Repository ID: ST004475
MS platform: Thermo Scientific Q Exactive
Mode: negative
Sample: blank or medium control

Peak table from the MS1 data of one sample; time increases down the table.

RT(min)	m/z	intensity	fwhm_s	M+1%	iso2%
14.71	92.012	2.9e4	2	-	-
14.71	141.030	2.2e4	7	-	-
14.71	136.863	2.0e4	6	-	-
14.71	263.012	1.9e4	111	-	-
14.72	105.955	4.3e4	3	-	-
14.72	120.988	4.0e4	3	-	-
14.72	96.939	3.5e4	2	-	-
14.72	217.108	2.4e4	20	-	-
14.72	286.974	1.9e4	108	-	-
14.72	91.030	1.9e4	23	-	-
14.74	141.070	1.7e5	4	-	-
14.76	120.988	4.2e4	10	-	-
14.79	83.001	3.9e4	11	-	-
14.79	154.940	2.7e4	11	-	-
14.80	118.993	4.7e4	11	-	-
14.81	105.955	3.9e4	6	-	-
14.81	121.039	3.5e4	8	-	-
14.81	119.077	3.2e4	5	-	-
14.81	97.001	2.8e4	4	-	-
14.81	83.050	2.6e4	6	-	-
14.81	121.074	2.5e4	4	-	-
14.81	155.064	1.9e4	4	-	-
14.82	188.939	3.0e4	96	-	-
14.88	204.971	7.2e4	129	-	-
14.88	98.974	2.3e4	5	-	-
14.90	141.070	1.6e5	8	-	-
14.90	97.000	4.0e4	9	-	-
14.90	121.039	3.7e4	15	-	-
14.91	119.076	5.0e4	11	-	-
14.91	155.063	2.7e4	12	-	-
14.93	105.955	3.9e4	7	-	-
14.97	228.932	3.6e4	119	-	-
14.98	140.963	1.5e5	6	-	-
14.98	98.974	2.2e4	3	-	-
15.01	140.964	1.6e5	6	-	-
15.01	118.994	4.6e4	12	-	-
15.01	83.001	3.6e4	12	-	-
15.03	105.955	4.5e4	8	-	-
15.03	115.004	4.2e4	13	-	-
15.04	217.108	2.1e4	9	-	-
15.04	391.021	1.9e4	5	-	-
15.05	134.865	5.8e4	144	-	-
15.05	134.866	3.7e4	142	-	-
15.05	116.973	3.3e4	5	-	-
15.06	132.868	9.2e4	144	-	-
15.07	83.049	3.9e4	18	-	-
15.07	136.863	2.4e4	3	-	-
15.08	141.071	1.7e5	5	-	-
15.08	119.077	5.1e4	9	-	-
15.08	97.000	4.0e4	12	-	-
15.10	140.963	1.0e5	4	-	-
15.10	156.998	8.5e4	35	-	-
15.14	105.955	3.3e4	5	-	-
15.14	83.050	2.8e4	3	-	-
15.14	154.941	2.4e4	4	-	-
15.16	198.954	3.7e4	142	-	-
15.16	243.899	2.4e4	97	-	-
15.22	105.955	2.8e4	5	-	-
15.25	121.039	3.5e4	4	-	-
15.28	97.001	3.0e4	11	-	-
15.28	83.049	2.6e4	8	-	-
15.30	119.077	3.1e4	11	-	-
15.31	116.035	1.8e5	4	-	-
15.31	124.040	1.4e5	4	-	-
15.31	82.041	1.3e5	111	-	-
15.31	123.056	1.2e5	17	-	-
15.31	124.052	1.2e5	4	-	-
15.31	102.056	1.2e5	15	-	-
15.31	135.045	1.1e5	621	-	-
15.31	94.030	1.1e5	17	-	-
15.31	137.036	1.1e5	5	-	-
15.31	136.040	9.0e4	5	-	-
15.31	88.004	8.4e4	6	-	-
15.31	86.025	8.1e4	3	-	-
15.31	100.004	7.5e4	5	-	-
15.31	122.025	7.5e4	43	-	-
15.31	125.036	7.3e4	4	-	-
15.31	110.036	7.3e4	6	-	-
15.31	206.942	6.8e4	17	-	-
15.31	151.051	5.7e4	5	-	-
15.31	97.041	5.4e4	6	-	-
15.31	142.051	4.9e4	6	-	-
15.31	110.025	4.9e4	5	-	-
15.31	88.040	4.5e4	4	-	-
15.31	83.001	4.5e4	17	-	-
15.31	165.067	4.3e4	4	-	-
15.31	125.061	3.8e4	16	-	-
15.31	140.035	3.4e4	5	-	-
15.31	153.067	3.4e4	4	-	-
15.31	141.030	3.3e4	6	-	-
15.31	167.046	3.3e4	4	-	-
15.31	138.067	3.3e4	2	-	-
15.31	137.072	3.1e4	9	-	-
15.31	74.024	3.0e4	12	-	-
15.31	126.020	2.9e4	4	-	-
15.31	102.020	2.9e4	6	-	-
15.31	120.046	2.8e4	2	-	-
15.31	165.997	2.6e4	16	-	-
15.31	230.103	2.2e4	15	-	-
15.31	185.093	1.9e4	4	-	-
15.31	115.051	1.9e4	4	-	-
15.31	83.050	1.8e4	11	-	-
15.31	76.012	1.8e4	6	-	-
15.32	153.031	2.0e4	29	-	-
15.33	140.963	2.0e5	20	-	-
15.33	96.939	5.7e4	19	-	-
15.34	130.051	2.2e5	2	-	-
15.34	144.067	2.2e5	2	-	-
15.34	131.071	2.1e5	8	-	-
15.34	159.066	2.0e5	14	-	-
15.34	172.098	1.8e5	2	-	-
15.34	126.056	1.8e5	17	-	-
15.34	171.066	1.6e5	4	-	-
15.34	187.097	1.4e5	4	-	-
15.34	269.212	1.3e5	4	-	-
15.34	173.082	1.2e5	4	-	-
15.34	224.165	1.2e5	2	-	-
15.34	145.087	1.2e5	4	-	-
15.34	186.113	1.0e5	4	-	-
15.34	271.228	9.3e4	4	-	-
15.34	352.213	9.1e4	4	-	-
15.34	159.103	8.8e4	4	-	-
15.34	243.124	8.5e4	5	-	-
15.34	173.118	7.8e4	4	-	-
15.34	92.011	7.0e4	5	-	-
15.34	127.077	6.4e4	6	-	-
15.34	201.113	6.2e4	6	-	-
15.34	221.155	6.1e4	4	-	-
15.34	137.061	6.1e4	2	-	-
15.34	127.015	5.9e4	4	-	-
15.34	120.988	5.8e4	7	-	-
15.34	225.113	5.4e4	4	-	-
15.34	162.020	5.1e4	4	-	-
15.34	155.108	5.1e4	2	-	-
15.34	227.129	5.0e4	2	-	-
15.34	241.144	4.9e4	6	-	-
15.34	299.259	4.9e4	3	-	-
15.34	152.046	4.6e4	4	-	-
15.34	213.113	4.6e4	2	-	-
15.34	257.139	4.3e4	4	-	-
15.34	154.087	4.3e4	4	-	-
15.34	197.082	4.1e4	4	-	-
15.34	239.129	4.1e4	3	-	-
15.34	140.072	4.1e4	6	-	-
15.34	217.108	4.0e4	16	-	-
15.34	201.150	3.8e4	4	-	-
15.34	168.103	3.6e4	4	-	-
15.34	305.023	3.5e4	4	-	-
15.34	227.165	3.4e4	3	-	-
15.34	155.046	3.2e4	7	-	-
15.34	215.129	3.0e4	6	-	-
15.34	211.097	2.9e4	5	-	-
15.34	154.051	2.9e4	18	-	-
15.34	160.061	2.6e4	14	-	-
15.34	172.106	2.5e4	7	-	-
15.34	229.144	2.4e4	16	-	-
15.34	153.092	2.4e4	22	-	-
15.34	168.067	2.3e4	23	-	-
15.34	128.072	2.3e4	4	-	-
15.34	139.015	2.2e4	34	-	-
15.34	287.150	2.1e4	16	-	-
15.34	298.247	2.1e4	13	-	-
15.34	200.101	2.0e4	16	-	-
15.34	227.092	2.0e4	11	-	-
15.34	342.979	1.9e4	7	-	-
15.34	181.087	1.9e4	6	-	-
15.34	161.036	1.9e4	6	-	-
15.34	186.085	1.8e4	7	-	-
15.36	141.070	2.0e5	9	-	-
15.36	121.073	5.7e4	12	-	-
15.38	156.998	7.7e4	3	-	-
15.39	121.039	5.2e4	4	-	-
15.40	184.098	1.1e5	20	-	-
15.41	141.071	1.8e5	7	-	-
15.41	213.015	5.3e4	351	-	-
15.41	200.955	4.7e4	322	-	-
15.42	156.998	7.2e4	4	-	-
15.42	120.988	5.4e4	6	-	-
15.42	136.863	2.4e4	7	-	-
15.43	140.964	1.6e5	4	-	-
15.43	105.955	5.1e4	22	-	-
15.44	129.019	9.6e4	23	-	-
15.44	115.004	8.6e4	25	-	-
15.45	224.166	1.8e5	3	-	-
15.45	158.082	1.2e5	4	-	-
15.45	213.150	1.2e5	3	-	-
15.45	144.067	1.1e5	4	-	-
15.45	352.213	1.1e5	4	-	-
15.45	215.051	1.0e5	4	-	-
15.45	172.098	7.6e4	5	-	-
15.45	221.155	7.6e4	4	-	-
15.45	173.118	7.1e4	3	-	-
15.45	186.113	5.8e4	6	-	-
15.45	255.197	5.5e4	4	-	-
15.45	241.108	5.3e4	6	-	-
15.45	187.134	5.3e4	3	-	-
15.45	137.061	5.2e4	4	-	-
15.45	199.134	5.1e4	9	-	-
15.45	201.150	4.7e4	3	-	-
15.45	227.129	4.2e4	5	-	-
15.45	217.108	4.1e4	12	-	-
15.45	155.108	2.5e4	4	-	-
15.45	235.182	2.1e4	6	-	-
15.46	83.001	3.1e4	11	-	-
15.46	331.176	2.3e4	18	-	-
15.46	139.023	2.1e4	79	-	-
15.46	154.941	2.1e4	10	-	-
15.47	116.035	2.1e5	3	-	-
15.47	130.051	1.4e5	4	-	-
15.47	112.041	1.4e5	8	-	-
15.47	92.011	1.1e5	4	-	-
15.47	94.972	8.7e4	7	-	-
15.47	105.019	7.8e4	2	-	-
15.47	77.015	6.6e4	7	-	-
15.47	83.049	5.4e4	28	-	-
15.47	116.973	4.7e4	5	-	-
15.47	153.017	4.7e4	8	-	-
15.47	319.140	3.4e4	14	-	-
15.47	299.006	3.2e4	17	-	-
15.47	102.020	2.8e4	12	-	-
15.47	156.067	2.8e4	18	-	-
15.47	359.171	2.4e4	10	-	-
15.47	112.015	2.2e4	15	-	-
15.47	158.090	2.1e4	63	-	-
15.47	83.050	2.1e4	7	-	-
15.47	301.129	2.0e4	19	-	-
15.47	143.046	1.9e4	18	-	-
15.48	220.996	3.0e4	20	-	-
15.49	118.994	9.8e4	6	-	-
15.49	224.803	2.9e4	15	-	-
15.49	90.971	2.5e4	25	-	-
15.49	182.009	2.5e4	33	-	-
15.49	256.996	2.1e4	24	-	-
15.49	219.007	2.0e4	20	-	-
15.50	140.963	1.9e5	4	-	-
15.50	132.982	5.6e4	16	-	-
15.52	215.838	1.2e5	14	-	-
15.52	143.916	1.2e5	23	-	-
15.52	148.033	5.1e4	19	-	-
15.52	188.905	4.2e4	25	-	-
15.52	320.913	2.0e4	25	-	-
15.52	159.030	2.0e4	27	-	-
15.52	279.233	2.0e4	30	-	-
15.54	105.017	2.4e5	2	-	-
15.54	293.176	2.0e5	2	-	-
15.54	121.074	2.0e5	4	-	-
15.54	352.213	1.5e5	2	-	-
15.54	346.260	1.4e5	2	-	-
15.54	224.166	1.3e5	2	-	-
15.54	123.036	1.3e5	2	-	-
15.54	96.976	1.2e5	12	-	-
15.54	297.243	1.1e5	12	-	-
15.54	104.021	1.1e5	2	-	-
15.54	92.034	8.6e4	3	-	-
15.54	305.161	8.1e4	2	-	-
15.54	299.202	6.4e4	21	-	-
15.54	219.087	6.3e4	19	-	-
15.54	301.217	6.3e4	20	-	-
15.54	303.145	4.3e4	2	-	-
15.54	317.161	4.3e4	3	-	-
15.54	138.056	3.6e4	2	-	-
15.54	109.030	3.3e4	9	-	-
15.54	247.119	3.2e4	23	-	-
15.54	315.145	3.0e4	17	-	-
15.54	347.171	2.8e4	25	-	-
15.54	76.012	2.7e4	5	-	-
15.54	164.072	2.6e4	20	-	-
15.54	148.062	2.4e4	8	-	-
15.54	158.993	2.3e4	7	-	-
15.54	126.020	1.9e4	24	-	-
15.55	99.926	1.5e5	26	-	-
15.55	133.051	7.5e4	43	-	-
15.55	298.931	7.4e4	23	-	-
15.55	177.040	7.2e4	21	-	-
15.55	217.836	5.3e4	13	-	-
15.55	358.869	2.9e4	8	-	-
15.55	478.828	2.8e4	7	-	-
15.55	203.056	2.7e4	26	-	-
15.55	145.014	2.2e4	16	-	-
15.55	155.035	1.9e4	32	-	-
15.56	134.895	1.8e5	6	-	-
15.56	116.935	1.5e5	128	-	-
15.56	117.929	1.1e5	5	-	-
15.56	111.009	9.5e4	12	-	-
15.56	136.892	6.7e4	5	-	-
15.56	179.056	6.1e4	14	-	-
15.56	254.959	5.8e4	9	-	-
15.56	205.035	4.5e4	7	-	-
15.56	238.910	4.0e4	26	-	-
15.56	456.846	3.9e4	10	-	-
15.56	72.993	3.6e4	27	-	-
15.56	189.040	3.3e4	17	-	-
15.56	175.025	3.0e4	11	-	-
15.56	171.911	2.8e4	4	-	-
15.56	554.823	2.5e4	6	-	-
15.56	219.051	2.3e4	17	-	-
15.57	158.939	1.6e5	6	-	-
15.57	163.025	8.3e4	10	-	-
15.57	198.918	6.6e4	16	-	-
15.57	197.895	5.7e4	4	-	-
15.57	236.953	5.5e4	5	-	-
15.57	434.864	5.3e4	8	-	-
15.57	114.934	5.1e4	6	-	-
15.57	195.906	4.9e4	5	-	-
15.57	115.921	4.2e4	6	-	-
15.57	138.971	3.4e4	9	-	-
15.57	95.976	2.8e4	39	-	-
15.57	149.009	2.4e4	7	-	-
15.57	118.927	2.4e4	5	-	-
15.57	149.045	2.3e4	19	-	-
15.58	314.905	1.8e5	9	-	-
15.58	159.965	1.7e5	15	-	-
15.58	292.923	1.4e5	7	-	-
15.58	140.964	1.3e5	4	-	-
15.58	336.887	1.1e5	11	-	-
15.58	412.882	9.0e4	7	-	-
15.58	161.914	3.9e4	9	-	-
15.58	80.963	3.7e4	10	-	-
15.58	274.872	2.9e4	4	-	-
15.58	174.934	2.3e4	8	-	-
15.58	83.050	2.2e4	7	-	-
15.59	532.841	3.9e4	6	-	-
15.59	140.977	3.7e4	15	-	-
15.59	97.974	2.8e4	10	-	-
15.59	390.900	2.6e4	5	-	-
15.60	254.913	1.1e5	9	-	-
15.60	118.999	3.1e4	8	-	-
15.60	158.925	2.7e4	8	-	-
15.60	510.859	2.5e4	7	-	-
15.60	236.903	2.0e4	10	-	-
15.60	276.895	2.0e4	54	-	-
15.60	132.946	1.9e4	7	-	-
15.62	121.039	8.6e4	7	-	-
15.62	252.924	2.2e4	18	-	-
15.63	284.268	1.9e5	47	-	-
15.63	281.249	9.7e4	35	19	-
15.63	269.249	3.5e4	27	-	-
15.63	154.940	3.1e4	35	-	-
15.64	78.936	5.6e4	9	-	-
15.64	198.983	2.4e4	35	-	-
15.64	378.887	1.9e4	19	-	-
15.65	96.939	1.6e5	6	-	-
15.65	224.166	4.8e4	3	-	-
15.65	186.113	2.0e4	7	-	-
15.65	107.036	1.9e4	7	-	-
15.66	271.228	7.4e4	3	-	-
15.66	159.103	6.3e4	6	-	-
15.66	138.980	5.5e4	4	-	-
15.66	158.082	4.4e4	3	-	-
15.66	303.233	3.0e4	32	-	-
15.66	201.150	2.5e4	5	-	-
15.66	227.129	2.2e4	4	-	-
15.66	298.247	2.0e4	3	-	-
15.66	227.165	1.9e4	3	-	-
15.67	96.939	1.6e5	4	-	-
15.69	95.010	2.3e4	22	-	-
15.72	96.960	1.9e5	9	-	-
15.73	140.964	1.1e5	9	-	-
15.74	380.869	2.2e4	131	-	-
15.75	97.000	1.4e5	7	-	-
15.75	141.071	1.1e5	9	-	-
15.77	96.939	1.4e5	7	-	-
15.78	280.910	2.9e4	43	-	-
15.79	119.077	1.1e5	6	-	-
15.79	121.073	7.7e4	8	-	-
15.79	121.039	7.6e4	7	-	-
15.81	120.988	7.0e4	11	-	-
15.83	120.988	6.2e4	7	-	-
15.84	97.000	1.2e5	8	-	-
15.84	141.070	1.0e5	6	-	-
15.84	119.076	6.1e4	8	-	-
15.84	121.073	5.8e4	6	-	-
15.84	155.063	4.8e4	16	-	-
15.84	95.010	3.0e4	11	-	-
15.86	96.939	1.2e5	6	-	-
15.86	140.963	1.1e5	6	-	-
15.86	118.993	6.3e4	6	-	-
15.87	417.322	1.1e5	31	-	-
15.87	390.294	1.1e5	15	-	-
15.87	346.260	1.0e5	4	16	-
15.87	315.254	2.4e4	13	-	-
15.87	148.062	2.1e4	13	-	-
15.87	295.264	2.0e4	21	-	-
15.89	154.940	5.2e4	17	-	-
15.90	96.960	1.8e5	10	-	-
15.90	140.964	1.2e5	14	-	-
15.90	120.988	7.8e4	6	-	-
15.92	156.998	1.5e5	19	-	-
15.92	94.951	3.2e4	26	-	-
15.94	119.077	1.2e5	8	-	-
15.94	121.073	9.4e4	9	-	-
15.94	121.039	8.9e4	9	-	-
15.95	291.027	2.8e4	4	-	-
15.96	97.000	1.1e5	9	-	-
15.96	155.064	5.3e4	10	-	-
15.96	95.010	3.3e4	10	-	-
15.96	78.981	2.7e4	16	-	-
15.99	269.212	1.2e5	2	-	-
15.99	271.228	9.2e4	2	-	-
15.99	158.082	4.3e4	2	-	-
